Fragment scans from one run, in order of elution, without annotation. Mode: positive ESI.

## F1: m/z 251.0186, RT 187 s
strong (>30%): 235.994 237.993 251.018
medium (5-30%): 201.027 215.042 216.049 236.999
weak (<5%): 174.016 217.051 218.045

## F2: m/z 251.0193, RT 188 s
strong (>30%): 235.995 237.992 251.018
medium (5-30%): 201.027 215.041 216.048 236.998
weak (<5%): 217.044 218.044 238.993

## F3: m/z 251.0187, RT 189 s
strong (>30%): 235.994 237.991 251.019
medium (5-30%): 215.042 216.049 236.998
weak (<5%): 201.026 217.041

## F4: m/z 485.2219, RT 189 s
strong (>30%): 485.220
weak (<5%): 244.127 262.130 267.135 279.150 281.102 291.148 302.157 305.160 318.168 333.169 334.165 344.126 345.190 347.167 348.189 363.141 417.225 441.185 449.196 453.197 469.183

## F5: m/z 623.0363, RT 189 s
strong (>30%): 393.971 477.993 540.008 623.037
medium (5-30%): 243.947 247.933 269.944 274.941 287.952 289.948 292.928 329.956 331.956 333.954 351.964 413.979 415.974 455.990 457.984 475.995 541.019 558.021

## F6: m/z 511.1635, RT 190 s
strong (>30%): 511.164
weak (<5%): 180.085 222.058 243.149 255.121 256.957 259.132 261.143 276.150 320.149 330.140 357.148 357.268 392.192 425.215 435.191 436.199 448.192 475.184 478.205 491.176 509.202

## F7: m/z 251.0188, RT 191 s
strong (>30%): 235.995 237.993 251.018
medium (5-30%): 215.041 216.050 236.996
weak (<5%): 201.025 217.048 218.049 238.991

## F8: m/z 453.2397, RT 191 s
strong (>30%): 221.110 247.097 260.134 435.230 451.227
medium (5-30%): 210.096 233.117 259.125 261.120 272.137 275.147 278.155 300.136 306.181 315.163 320.197 330.187 337.142 348.196 355.147 436.234 453.237

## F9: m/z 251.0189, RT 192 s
strong (>30%): 235.995 237.992 251.018
medium (5-30%): 201.026 215.042 216.049 236.999 238.993
weak (<5%): 174.011 217.050 218.047

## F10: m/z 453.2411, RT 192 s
strong (>30%): 435.233 436.232
medium (5-30%): 221.113 238.123 245.111 246.117 247.095 250.127 260.133 262.120 264.144 270.121 272.129 273.143 275.152 285.138 288.139 300.136 306.182 320.204 355.147 453.236

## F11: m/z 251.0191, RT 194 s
strong (>30%): 235.994 237.993 251.020
medium (5-30%): 201.024 215.041 216.050 236.999
weak (<5%): 203.026 218.048

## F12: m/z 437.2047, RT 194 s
strong (>30%): 437.200
medium (5-30%): 231.096 233.112 238.129 277.137 290.159 302.148 303.162 332.205 341.120 375.209 416.207 419.201 421.215 434.217 435.223
weak (<5%): 214.110 246.122 247.094 263.135 289.131 333.197

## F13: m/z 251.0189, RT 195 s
strong (>30%): 235.995 237.991 251.019
medium (5-30%): 215.040 216.047 236.997
weak (<5%): 201.027 203.021 217.047 218.047 238.993

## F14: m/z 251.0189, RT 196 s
strong (>30%): 235.995 237.992 251.019
medium (5-30%): 201.026 215.043 216.050 236.998
weak (<5%): 174.017 238.996

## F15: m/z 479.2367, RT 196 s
strong (>30%): 330.191 331.194
medium (5-30%): 233.116 242.102 243.105 245.121 257.122 258.131 260.123 272.138 273.145 276.142 287.160 288.150 300.139 305.131 315.160 320.146 333.163 392.207 420.214 447.205

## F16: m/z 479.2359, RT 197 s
strong (>30%): 330.193
medium (5-30%): 257.127 259.139 260.130 272.152 276.140 301.144 316.179 331.201 332.170 334.186 335.106 363.104 365.109 374.199 375.184 390.185 418.195 436.205 452.219 475.328 477.208

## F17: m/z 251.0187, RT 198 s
strong (>30%): 235.994 237.992 251.019
medium (5-30%): 216.049 236.995
weak (<5%): 201.024 215.042 238.994

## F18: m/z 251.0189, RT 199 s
strong (>30%): 235.995 237.992 251.018
medium (5-30%): 201.027 215.041 216.047 236.998
weak (<5%): 217.046 238.995

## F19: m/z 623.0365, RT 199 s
strong (>30%): 477.994 540.009 558.022 623.038
medium (5-30%): 248.983 267.947 274.939 289.946 290.930 311.953 331.958 351.965 393.971 413.986 415.973 455.993 457.982 475.994 478.989 494.014 541.003 621.417

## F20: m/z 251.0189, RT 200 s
strong (>30%): 235.995 237.992 251.019
medium (5-30%): 201.024 215.042 216.049 236.998
weak (<5%): 238.992

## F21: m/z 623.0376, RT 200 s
strong (>30%): 540.010 623.034
medium (5-30%): 245.937 269.944 274.938 289.948 290.933 291.941 309.958 331.958 333.953 351.966 393.969 411.985 413.975 415.975 455.989 475.998 477.990 478.996 541.004 558.021

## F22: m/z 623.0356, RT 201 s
strong (>30%): 540.009 623.036
medium (5-30%): 212.921 229.926 269.945 274.942 285.955 289.949 290.927 309.952 311.953 331.960 349.970 351.966 393.974 413.984 415.975 455.989 475.996 477.993 541.008 558.017

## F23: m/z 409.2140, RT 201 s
strong (>30%): 207.095 277.139 300.117 338.336 364.197 391.205 392.211 393.228 407.217 409.217
medium (5-30%): 196.115 243.093 260.152 261.124 275.148 288.120 291.149 294.136 306.203 346.175 351.724 389.231

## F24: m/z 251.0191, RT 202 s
strong (>30%): 235.995 237.992 251.018
medium (5-30%): 215.042 216.049 236.998
weak (<5%): 201.024 217.045 218.045 238.991

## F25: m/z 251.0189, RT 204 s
strong (>30%): 235.994 237.992 251.018
medium (5-30%): 201.024 215.040 216.049 236.998
weak (<5%): 174.014 203.023 217.048 218.048 238.997

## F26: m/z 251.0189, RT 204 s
strong (>30%): 235.995 237.992 251.018
medium (5-30%): 215.041 216.048 236.997
weak (<5%): 174.014 201.029 218.045 238.994

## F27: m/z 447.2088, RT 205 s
strong (>30%): 330.189
medium (5-30%): 223.127 231.112 272.149 275.131 276.138 290.162 297.164 300.135 303.156 315.169 331.191 332.192 335.192 348.190 385.217 427.197 430.224 433.236 444.210 445.210 447.213

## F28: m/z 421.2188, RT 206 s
strong (>30%): 421.225
medium (5-30%): 179.069 209.111 249.105 259.127 272.152 275.167 287.154 306.156 314.192 315.182 316.202 317.172 320.232 330.183 332.199 339.976 375.211 377.218 378.213 401.207 419.239

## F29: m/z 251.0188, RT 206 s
strong (>30%): 235.994 237.992 251.018
medium (5-30%): 216.049 236.996
weak (<5%): 201.026 215.041

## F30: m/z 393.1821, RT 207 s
strong (>30%): 236.117 375.174 393.186
medium (5-30%): 208.112 221.116 227.130 234.130 239.130 247.102 248.145 249.130 251.130 263.119 275.122 302.096 303.119 304.160 305.158 306.177 331.160 364.198 391.190

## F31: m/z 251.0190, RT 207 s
strong (>30%): 235.995 237.991 251.019
medium (5-30%): 201.028 215.041 216.048 236.999
weak (<5%): 174.014 217.053 218.045 238.996

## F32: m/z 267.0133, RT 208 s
strong (>30%): 251.990 253.989 267.013
medium (5-30%): 232.041 249.001 252.993
weak (<5%): 187.020 189.026 196.985 198.988 213.025 214.032 215.038 216.031 223.995 224.981 231.035 233.038 233.978 251.001 254.986

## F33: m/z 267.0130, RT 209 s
strong (>30%): 251.990 253.987 267.013
medium (5-30%): 196.985 214.032 232.044 249.001 250.997 252.993
weak (<5%): 189.028 213.024 224.987 231.036 233.978 234.035 254.993

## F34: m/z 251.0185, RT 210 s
strong (>30%): 235.994 237.992 251.018
medium (5-30%): 201.026 215.043 216.050 236.996
weak (<5%): 174.013 218.046 238.993

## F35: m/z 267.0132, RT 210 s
strong (>30%): 251.988 253.988 267.013
medium (5-30%): 204.046 216.030 217.023 222.980 225.986 232.043 249.002 250.994 252.988 254.993
weak (<5%): 189.021 213.022 214.034 221.988 233.041 233.979 234.042 239.998 264.999

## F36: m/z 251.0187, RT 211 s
strong (>30%): 235.994 237.992 251.018
medium (5-30%): 201.027 215.042 216.051 236.999
weak (<5%): 174.015 217.047 238.994

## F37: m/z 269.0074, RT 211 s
strong (>30%): 251.990 252.996 253.983
medium (5-30%): 164.012 187.020 203.049 214.029 215.028 216.039 216.892 217.024 223.990 224.978 232.042 233.975 234.039 235.976 241.987 243.109 255.985 267.015 269.010

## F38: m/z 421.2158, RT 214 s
strong (>30%): 221.112 247.094 260.132 275.152 300.135 403.201 404.209
medium (5-30%): 231.098 233.113 243.096 245.111 246.117 249.135 257.113 258.120 259.124 261.124 263.127 273.140 276.149 287.154 355.152

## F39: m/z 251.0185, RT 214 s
strong (>30%): 235.995 237.993 251.019
medium (5-30%): 201.025 215.041 216.050 236.998
weak (<5%): 174.015 218.047 238.996

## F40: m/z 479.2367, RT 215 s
strong (>30%): 479.235
medium (5-30%): 209.125 214.090 254.097 255.106 278.143 285.146 321.259 375.174 376.157 401.206 403.196 418.219 419.203 431.203 433.249 441.193 475.308 476.321
weak (<5%): 160.084 420.220 434.223

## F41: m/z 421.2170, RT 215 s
strong (>30%): 208.118 221.110 222.113 231.094 233.113 235.123 245.119 246.124 253.127 258.129 261.143 275.155 278.152 295.124 300.145 305.167 306.179 343.152 401.205 403.207 419.226
medium (5-30%): 302.148

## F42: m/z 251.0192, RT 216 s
strong (>30%): 235.995 237.991 251.018
medium (5-30%): 201.025 215.042 216.050 236.997
weak (<5%): 174.015 217.046 218.046

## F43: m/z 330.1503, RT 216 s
strong (>30%): 330.147
medium (5-30%): 197.080 198.057 223.094 233.096 247.121 251.064 252.136 257.038 268.100 269.124 282.279 300.105 312.330 315.164 316.180 317.125 318.205
weak (<5%): 276.717

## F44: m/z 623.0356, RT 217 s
strong (>30%): 540.012 623.038
medium (5-30%): 247.935 248.922 267.946 269.945 287.945 289.942 309.955 331.957 333.947 352.952 373.962 393.975 413.989 415.971 455.992 457.983 475.999 477.991 541.012 558.019

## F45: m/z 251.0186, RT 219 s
strong (>30%): 235.995 237.992 251.019
medium (5-30%): 201.030 215.041 216.049 236.998
weak (<5%): 203.025 218.043

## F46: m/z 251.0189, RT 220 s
strong (>30%): 235.995 237.992 251.018
medium (5-30%): 215.040 216.049 236.998
weak (<5%): 201.023 217.042 218.044 238.993

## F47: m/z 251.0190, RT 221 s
strong (>30%): 235.994 237.991 251.018
medium (5-30%): 201.023 215.041 216.050 236.996
weak (<5%): 174.017 218.042 238.996

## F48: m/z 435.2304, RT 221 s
strong (>30%): 237.106 417.219
medium (5-30%): 209.075 222.082 223.090 247.091 248.100 249.102 251.111 261.111 262.114 263.116 273.107 275.126 276.127 291.143 305.157 317.162 358.221 418.224 419.237 432.317

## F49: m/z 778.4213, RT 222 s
strong (>30%): 385.231
medium (5-30%): 326.193 327.198 340.212 341.211 342.222 386.233 394.194 778.419
weak (<5%): 284.145 285.155 298.161 317.166 325.186 343.220 357.236 358.222 379.173 395.195 396.196

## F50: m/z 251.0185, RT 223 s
strong (>30%): 235.994 237.992 251.019
medium (5-30%): 215.040 216.049 236.997
weak (<5%): 174.016 200.015 201.025 217.047 218.047 238.991

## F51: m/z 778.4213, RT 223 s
strong (>30%): 385.229 386.233
medium (5-30%): 317.173 326.191 340.208 341.213 342.222 379.170 394.197
weak (<5%): 284.151 286.162 298.159 327.199 343.225 357.233 358.225 359.219 380.181 381.173 387.231 396.194 404.238

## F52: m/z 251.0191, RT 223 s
strong (>30%): 235.994 237.992 251.018
medium (5-30%): 201.026 215.042 216.047 236.998
weak (<5%): 174.014 203.019 217.045 218.042 238.995

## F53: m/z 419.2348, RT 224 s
strong (>30%): 419.234
medium (5-30%): 182.101 212.118 225.111 226.125 227.135 228.145 249.179 252.136 260.136 277.150 278.156 303.163 331.189 333.188 356.202 373.231 400.373
weak (<5%): 267.169 291.159 314.199 387.197

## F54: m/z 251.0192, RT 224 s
strong (>30%): 235.994 237.992 251.019
medium (5-30%): 216.048 236.998
weak (<5%): 181.079 201.026 215.042 217.043 218.041

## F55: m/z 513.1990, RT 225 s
strong (>30%): 513.197
medium (5-30%): 373.196 401.179 405.220 449.226
weak (<5%): 216.114 250.136 268.993 286.131 314.166 328.161 335.181 345.203 355.179 374.191 387.164 417.212 431.214 433.220 435.161 445.198 469.192

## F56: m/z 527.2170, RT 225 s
strong (>30%): 527.216
medium (5-30%): 249.147 255.114 313.138 508.204 509.210
weak (<5%): 248.154 256.154 263.119 296.144 319.126 324.141 326.170 335.147 336.119 339.155 340.161 407.166 411.158 473.230 510.212 511.200

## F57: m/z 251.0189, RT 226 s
strong (>30%): 235.994 237.993 251.018
medium (5-30%): 215.042 216.049 236.999
weak (<5%): 174.016 201.026 217.047 218.044 238.995

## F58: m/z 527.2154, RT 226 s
strong (>30%): 527.214
medium (5-30%): 214.113 220.115 236.074 238.125 254.110 287.113 295.116 301.100 312.120 317.103 326.179 335.128 348.134 354.179 378.141 399.183 421.202 430.225 473.224 509.185 525.293

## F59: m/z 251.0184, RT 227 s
strong (>30%): 235.994 237.993 251.019
medium (5-30%): 215.042 216.048 236.998
weak (<5%): 201.024 218.046 238.994

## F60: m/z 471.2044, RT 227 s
strong (>30%): 471.208
medium (5-30%): 280.142 392.180 394.189 410.191 417.217 451.178 453.196 454.195 455.194
weak (<5%): 237.107 249.111 250.123 252.139 276.146 278.130 285.084 289.134 314.158 321.132 328.221 374.208

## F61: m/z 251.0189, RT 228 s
strong (>30%): 235.995 237.992 251.018
medium (5-30%): 215.042 216.049 236.999
weak (<5%): 201.026 218.046 238.996

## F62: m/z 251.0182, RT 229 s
strong (>30%): 235.994 237.992 251.019
medium (5-30%): 201.025 215.042 216.047 236.998
weak (<5%): 203.023 217.048 218.048 238.999

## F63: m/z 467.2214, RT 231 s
strong (>30%): 221.112 224.112 238.127 247.096 359.179 451.177
medium (5-30%): 206.090 207.093 208.093 214.126 215.129 219.100 222.112 251.129 256.099 259.118 260.127 273.140 330.172 332.147 374.200 453.216

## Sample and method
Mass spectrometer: microQTOF
Material: Ambiguine D isonitrile
Method: microQTOF
Run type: standard
Dataset: Freshwater Cyanobacteria Standards University of Hawaii at Manoa
Tags: Freshwater Cultured Cyanobacteria
Repository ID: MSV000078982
